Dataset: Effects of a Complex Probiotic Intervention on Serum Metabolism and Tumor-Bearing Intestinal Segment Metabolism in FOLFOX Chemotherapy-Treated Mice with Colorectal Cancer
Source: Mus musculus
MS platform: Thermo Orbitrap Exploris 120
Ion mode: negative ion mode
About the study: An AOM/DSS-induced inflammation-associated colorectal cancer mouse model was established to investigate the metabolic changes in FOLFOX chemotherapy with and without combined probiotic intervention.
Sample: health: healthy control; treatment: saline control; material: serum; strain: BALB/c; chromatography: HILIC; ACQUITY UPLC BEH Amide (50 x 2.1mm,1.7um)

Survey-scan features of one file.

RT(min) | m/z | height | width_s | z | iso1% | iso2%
0.15 | 141.016 | 2.9e6 | 5 | - | - | -
0.20 | 353.825 | 6.3e6 | 2 | - | - | -
0.20 | 431.735 | 4.6e6 | 2 | - | - | -
0.20 | 117.020 | 4.3e6 | 2 | - | - | -
0.20 | 387.785 | 3.9e6 | 2 | - | - | -
0.20 | 355.822 | 3.1e6 | 2 | - | - | -
0.20 | 351.827 | 3.1e6 | 2 | - | - | -
0.22 | 349.001 | 3.3e7 | 3 | 1 | 15 | -
0.22 | 335.058 | 5.3e6 | 2 | - | - | -
0.22 | 204.980 | 5.1e6 | 3 | - | - | -
0.22 | 293.177 | 4.7e6 | 3 | - | - | -
0.22 | 98.949 | 3.3e6 | 3 | - | - | -
0.22 | 489.276 | 3.2e6 | 3 | - | - | -
0.22 | 263.001 | 2.1e6 | 4 | - | - | -
0.23 | 465.303 | 1.5e9 | 3 | 1 | 31 | 3
0.23 | 172.991 | 5.6e8 | 4 | 1 | 7 | 5
0.23 | 201.022 | 2.0e8 | 3 | 1 | 9 | 4
0.23 | 187.006 | 1.2e8 | 3 | 1 | 7 | 5
0.23 | 188.985 | 1.2e8 | 3 | 1 | 6 | 5
0.23 | 479.318 | 7.1e7 | 3 | 1 | 31 | -
0.23 | 477.302 | 4.0e7 | 3 | 1 | 34 | -
0.23 | 333.006 | 3.8e7 | 3 | 1 | 18 | -
0.23 | 203.001 | 2.9e7 | 3 | 1 | 8 | 5
0.23 | 493.334 | 2.2e7 | 3 | - | - | -
0.23 | 259.082 | 1.0e7 | 2 | - | - | -
0.23 | 463.287 | 1.0e7 | 2 | - | - | -
0.23 | 265.147 | 1.0e7 | 3 | - | - | -
0.23 | 93.034 | 9.5e6 | 3 | - | - | -
0.23 | 491.318 | 7.6e6 | 2 | - | - | -
0.23 | 335.022 | 7.2e6 | 4 | 1 | 17 | -
0.23 | 363.016 | 6.0e6 | 4 | - | - | -
0.23 | 337.037 | 5.9e6 | 4 | 1 | 19 | -
0.23 | 547.305 | 5.1e6 | 3 | - | - | -
0.23 | 468.321 | 5.1e6 | 3 | - | - | -
0.23 | 505.333 | 3.8e6 | 3 | - | - | -
0.23 | 291.035 | 3.5e6 | 3 | - | - | -
0.23 | 199.006 | 2.8e6 | 3 | - | - | -
0.23 | 309.173 | 2.6e6 | 4 | - | - | -
0.23 | 213.149 | 2.6e6 | 3 | - | - | -
0.23 | 173.990 | 2.4e6 | 2 | - | - | -
0.23 | 377.068 | 2.2e6 | 3 | - | - | -
0.23 | 109.029 | 2.2e6 | 3 | - | - | -
0.23 | 420.078 | 1.9e6 | 2 | - | - | -
0.24 | 311.167 | 1.2e8 | 3 | 1 | 19 | 4
0.24 | 325.183 | 1.2e8 | 3 | 1 | 19 | 4
0.24 | 339.198 | 7.0e7 | 3 | 1 | 20 | 4
0.24 | 321.042 | 6.9e7 | 3 | 1 | 16 | -
0.24 | 353.032 | 1.1e7 | 3 | - | - | -
0.24 | 245.048 | 8.2e6 | 3 | - | - | -
0.24 | 481.297 | 5.6e6 | 2 | - | - | -
0.24 | 153.018 | 4.4e6 | 3 | - | - | -
0.24 | 509.328 | 2.4e6 | 4 | - | - | -
0.24 | 495.311 | 1.8e6 | 5 | - | - | -
0.25 | 297.152 | 3.6e7 | 3 | - | - | -
0.25 | 446.992 | 1.1e7 | 2 | - | - | -
0.25 | 188.001 | 9.7e6 | 3 | - | - | -
0.25 | 462.965 | 5.9e6 | 3 | - | - | -
0.25 | 79.957 | 5.5e6 | 4 | - | - | -
0.25 | 126.904 | 5.2e6 | 3 | - | - | -
0.25 | 247.027 | 2.4e6 | 4 | - | - | -
0.26 | 212.001 | 1.2e9 | 3 | 1 | 8 | 4
0.26 | 223.027 | 2.6e7 | 3 | - | - | -
0.26 | 425.162 | 2.6e7 | 2 | 1 | 26 | -
0.26 | 677.533 | 2.3e7 | 2 | 1 | 49 | -
0.26 | 112.985 | 2.1e7 | 3 | - | - | -
0.26 | 239.058 | 2.0e7 | 3 | - | - | -
0.26 | 574.449 | 1.5e7 | 2 | 1 | 37 | -
0.26 | 165.040 | 1.4e7 | 3 | - | - | -
0.26 | 675.517 | 1.4e7 | 2 | - | - | -
0.26 | 313.077 | 1.3e7 | 3 | - | - | -
0.26 | 588.464 | 1.0e7 | 2 | - | - | -
0.26 | 602.444 | 9.9e6 | 2 | - | - | -
0.26 | 984.737 | 8.0e6 | 2 | 1 | 67 | -
0.26 | 627.518 | 7.4e6 | 2 | - | - | -
0.26 | 1010.753 | 6.8e6 | 2 | 1 | 53 | -
0.26 | 653.533 | 6.6e6 | 2 | - | - | -
0.26 | 233.011 | 6.4e6 | 4 | - | - | -
0.26 | 445.367 | 5.4e6 | 2 | - | - | -
0.26 | 303.052 | 4.8e6 | 3 | - | - | -
0.26 | 616.460 | 4.2e6 | 2 | - | - | -
0.26 | 652.521 | 4.0e6 | 2 | - | - | -
0.26 | 225.024 | 2.8e6 | 2 | - | - | -
0.26 | 227.996 | 2.8e6 | 3 | - | - | -
0.26 | 79.955 | 2.7e6 | 3 | - | - | -
0.26 | 132.045 | 2.7e6 | 3 | - | - | -
0.26 | 218.996 | 2.4e6 | 5 | - | - | -
0.27 | 653.299 | 3.0e7 | 3 | 1 | 34 | 8
0.27 | 413.198 | 1.7e7 | 3 | - | - | -
0.27 | 217.017 | 8.7e6 | 3 | - | - | -
0.27 | 279.994 | 6.8e6 | 3 | - | - | -
0.27 | 986.752 | 6.2e6 | 3 | 1 | 67 | -
0.27 | 1012.767 | 5.5e6 | 3 | 1 | 59 | -
0.27 | 141.016 | 5.1e6 | 5 | - | - | -
0.27 | 988.768 | 5.1e6 | 3 | - | - | -
0.27 | 211.133 | 4.1e6 | 2 | - | - | -
0.27 | 257.138 | 3.9e6 | 3 | - | - | -
0.27 | 1014.782 | 3.6e6 | 3 | - | - | -
0.28 | 158.060 | 4.8e7 | 3 | 1 | 10 | -
0.28 | 181.991 | 4.3e7 | 2 | - | - | -
0.28 | 146.965 | 3.1e6 | 6 | - | - | -
0.28 | 203.996 | 2.5e6 | 3 | - | - | -
0.30 | 239.128 | 5.6e7 | 2 | - | - | -
0.30 | 195.138 | 4.2e7 | 2 | - | - | -
0.30 | 144.045 | 1.2e7 | 3 | - | - | -
0.30 | 429.193 | 9.7e6 | 3 | - | - | -
0.31 | 279.232 | 2.2e9 | 3 | 1 | 20 | -
0.31 | 281.247 | 1.8e9 | 6 | 1 | 20 | 2
0.31 | 303.232 | 1.3e9 | 2 | - | - | -
0.31 | 327.232 | 1.0e9 | 2 | - | - | -
0.31 | 283.263 | 8.2e8 | 7 | 1 | 20 | 2
0.31 | 329.247 | 1.1e8 | 3 | - | - | -
0.31 | 561.487 | 9.5e7 | 2 | - | - | -
0.31 | 305.247 | 9.2e7 | 2 | - | - | -
0.31 | 137.024 | 8.1e7 | 2 | - | - | -
0.31 | 535.471 | 6.4e7 | 2 | - | - | -
0.31 | 559.471 | 5.9e7 | 2 | 1 | 39 | -
0.31 | 309.279 | 5.8e7 | 2 | - | - | -
0.31 | 331.263 | 5.0e7 | 2 | - | - | -
0.31 | 293.175 | 4.6e7 | 2 | - | - | -
0.31 | 307.263 | 4.4e7 | 2 | - | - | -
0.31 | 585.486 | 2.1e7 | 3 | 1 | 41 | -
0.31 | 297.279 | 1.8e7 | 3 | 1 | 16 | -
0.31 | 297.243 | 1.7e7 | 2 | - | - | -
0.31 | 311.294 | 1.3e7 | 3 | 1 | 19 | -
0.31 | 295.262 | 1.3e7 | 2 | - | - | -
0.31 | 533.456 | 1.3e7 | 2 | - | - | -
0.31 | 236.104 | 1.1e7 | 5 | - | - | -
0.31 | 557.455 | 1.0e7 | 2 | - | - | -
0.31 | 357.279 | 5.8e6 | 2 | - | - | -
0.31 | 367.357 | 4.1e6 | 4 | - | - | -
0.31 | 774.540 | 4.0e6 | 3 | - | - | -
0.31 | 365.341 | 3.0e6 | 2 | - | - | -
0.31 | 253.144 | 2.5e6 | 3 | - | - | -
0.31 | 359.294 | 2.0e6 | 3 | - | - | -
0.32 | 816.572 | 3.8e7 | 2 | 1 | 47 | -
0.32 | 237.148 | 8.5e6 | 3 | - | - | -
0.32 | 157.123 | 3.7e6 | 3 | - | - | -
0.32 | 199.169 | 3.5e6 | 3 | - | - | -
0.32 | 1060.790 | 3.3e6 | 4 | - | - | -
0.32 | 750.540 | 2.5e6 | 3 | - | - | -
0.32 | 197.154 | 2.1e6 | 4 | - | - | -
0.32 | 223.133 | 1.9e6 | 3 | - | - | -
0.33 | 844.603 | 1.7e7 | 3 | - | - | -
0.33 | 819.548 | 5.9e6 | 3 | - | - | -
0.34 | 1040.818 | 4.0e6 | 4 | 1 | 64 | -
0.34 | 363.250 | 2.5e6 | 5 | - | - | -
0.34 | 337.234 | 2.5e6 | 6 | - | - | -
0.34 | 1089.824 | 1.9e6 | 3 | 1 | 84 | -
0.35 | 249.006 | 6.0e6 | 3 | - | - | -
0.35 | 429.284 | 4.6e6 | 3 | - | - | -
0.35 | 427.268 | 3.7e6 | 5 | - | - | -
0.35 | 361.235 | 3.1e6 | 4 | - | - | -
0.35 | 1067.840 | 2.3e6 | 3 | 1 | 74 | -
0.35 | 335.078 | 2.2e6 | 4 | - | - | -
0.35 | 431.300 | 2.0e6 | 5 | - | - | -
0.35 | 227.996 | 1.9e6 | 3 | - | - | -
0.36 | 254.981 | 4.2e7 | 2 | - | - | -
0.36 | 375.219 | 7.8e6 | 5 | 1 | 19 | -
0.36 | 377.235 | 6.9e6 | 4 | 1 | 25 | -
0.36 | 379.251 | 3.9e6 | 5 | 1 | 34 | -
0.36 | 627.460 | 2.2e6 | 3 | - | - | -
0.37 | 586.489 | 3.3e6 | 4 | - | - | -
0.37 | 653.452 | 3.0e6 | 4 | - | - | -
0.37 | 625.445 | 2.8e6 | 3 | - | - | -
0.37 | 649.444 | 2.6e6 | 2 | - | - | -
0.37 | 279.206 | 2.3e6 | 5 | - | - | -
0.37 | 605.453 | 2.3e6 | 5 | - | - | -
0.37 | 430.197 | 2.0e6 | 4 | - | - | -
0.38 | 327.232 | 4.9e8 | 3 | 1 | 24 | 2
0.38 | 561.487 | 5.2e7 | 3 | 1 | 39 | -
0.38 | 559.471 | 3.9e7 | 3 | 1 | 35 | -
0.38 | 269.247 | 3.7e7 | 7 | - | - | -
0.38 | 564.505 | 2.0e7 | 3 | - | - | -
0.38 | 565.518 | 1.9e7 | 3 | 1 | 46 | -
0.38 | 631.470 | 1.7e7 | 3 | 1 | 56 | 24
0.38 | 655.470 | 1.7e7 | 2 | - | - | -
0.38 | 344.152 | 1.7e7 | 3 | - | - | -
0.38 | 607.471 | 1.6e7 | 3 | 1 | 36 | -
0.38 | 539.502 | 1.5e7 | 3 | 1 | 45 | -
0.38 | 583.470 | 1.3e7 | 4 | 1 | 36 | -
0.38 | 609.485 | 6.8e6 | 3 | - | - | -
0.38 | 587.501 | 6.6e6 | 4 | 1 | 41 | -
0.38 | 415.214 | 5.9e6 | 3 | - | - | -
0.38 | 567.533 | 5.9e6 | 3 | 1 | 40 | -
0.38 | 581.453 | 3.4e6 | 5 | 1 | 42 | -
0.38 | 629.452 | 2.5e6 | 3 | - | - | -
0.39 | 255.232 | 1.7e9 | 3 | 1 | 17 | 1
0.39 | 253.216 | 1.4e8 | 3 | 1 | 17 | 7
0.39 | 277.216 | 1.1e8 | 3 | - | - | -
0.39 | 535.471 | 4.1e7 | 3 | 1 | 43 | -
0.39 | 427.178 | 4.0e7 | 3 | 1 | 23 | -
0.39 | 511.471 | 3.8e7 | 2 | 1 | 36 | -
0.39 | 241.216 | 1.7e7 | 3 | 1 | 15 | -
0.39 | 251.201 | 1.0e7 | 3 | - | - | -
0.39 | 263.022 | 9.6e6 | 3 | - | - | -
0.39 | 533.455 | 8.7e6 | 5 | 1 | 31 | -
0.39 | 351.219 | 8.4e6 | 5 | 1 | 29 | -
0.39 | 509.455 | 6.0e6 | 3 | 1 | 30 | -
0.39 | 330.136 | 5.9e6 | 2 | - | - | -
0.39 | 239.996 | 5.9e6 | 3 | - | - | -
